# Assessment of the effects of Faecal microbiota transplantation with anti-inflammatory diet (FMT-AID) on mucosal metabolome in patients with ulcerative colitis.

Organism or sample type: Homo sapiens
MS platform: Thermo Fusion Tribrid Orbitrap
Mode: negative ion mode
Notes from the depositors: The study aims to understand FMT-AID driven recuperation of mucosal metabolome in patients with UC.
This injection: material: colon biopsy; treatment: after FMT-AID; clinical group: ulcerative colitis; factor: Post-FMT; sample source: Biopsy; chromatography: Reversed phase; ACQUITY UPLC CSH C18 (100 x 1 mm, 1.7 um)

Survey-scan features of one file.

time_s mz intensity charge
6 389.069 1.3e4 -
12 136.863 1.4e5 -
12 346.056 1.1e4 -
17 192.890 1.0e4 -
19 99.045 1.2e4 -
19 258.819 1.1e4 -
20 257.819 1.7e5 -
20 161.850 1.1e4 -
20 186.888 1.1e4 -
22 259.816 4.9e4 -
22 116.931 1.4e4 -
22 94.925 1.2e4 -
22 137.035 1.2e4 -
22 291.875 1.0e4 -
24 91.005 2.1e4 -
24 244.888 1.4e4 -
24 299.841 1.2e4 -
24 322.905 1.2e4 -
24 197.963 1.1e4 -
25 205.840 1.8e5 -
25 255.822 1.8e5 -
25 207.837 1.7e5 -
25 91.005 3.1e4 -
25 139.015 1.2e4 -
25 300.902 1.1e4 -
29 173.926 2.0e5 -
29 164.927 1.8e5 -
29 129.936 1.6e5 -
29 100.934 1.2e5 -
29 170.833 1.2e5 -
29 226.918 1.1e5 -
29 134.895 9.2e4 -
29 230.909 9.1e4 -
29 232.923 7.8e4 -
29 116.921 6.4e4 -
29 166.924 5.3e4 -
29 163.897 5.2e4 -
29 246.887 3.9e4 -
29 291.884 3.1e4 -
31 470.905 2.2e5 -
31 102.989 1.5e5 -
31 178.949 9.8e4 -
31 204.967 8.2e4 -
31 132.923 7.1e4 -
31 86.994 5.1e4 -
32 178.978 1.7e5 -
32 206.973 1.1e5 -
32 256.977 4.6e4 -
34 142.996 1.6e5 -
34 410.867 1.3e5 -
34 112.983 1.1e5 -
34 173.007 7.2e4 -
36 213.086 1.0e5 -
36 334.927 5.4e4 -
38 309.080 1.8e5 -
38 212.921 1.7e5 -
38 533.880 1.4e5 -
38 145.098 9.1e4 -
41 79.957 2.2e5 -
41 161.045 1.7e5 -
41 295.001 1.5e5 -
41 239.017 1.5e5 -
41 295.032 1.3e5 -
41 119.034 1.2e5 -
41 130.051 5.4e4 -
43 275.055 2.0e5 -
43 132.033 1.9e5 -
43 113.024 1.5e5 -
43 146.039 1.1e5 -
43 133.027 1.0e5 -
43 408.129 7.9e4 -
43 393.102 7.5e4 -
45 129.021 2.1e5 -
45 161.024 1.6e5 -
45 202.025 1.3e5 -
45 149.030 1.3e5 -
45 278.056 1.2e5 -
45 190.998 1.2e5 -
45 246.032 1.0e5 -
45 143.035 9.8e4 -
45 190.002 9.4e4 -
45 101.005 8.3e4 -
45 173.468 6.7e4 -
45 147.010 5.9e4 -
46 145.032 1.8e5 -
46 262.059 1.7e5 -
46 321.079 1.5e5 -
46 206.022 1.5e5 -
46 159.939 1.3e5 -
46 334.095 1.3e5 -
46 203.035 1.2e5 -
46 171.041 1.1e5 -
46 160.028 9.6e4 -
46 89.005 8.1e4 -
46 177.021 7.3e4 -
46 161.936 5.8e4 -
48 248.044 2.1e5 -
48 117.000 2.0e5 -
48 101.024 1.9e5 -
48 336.061 1.9e5 -
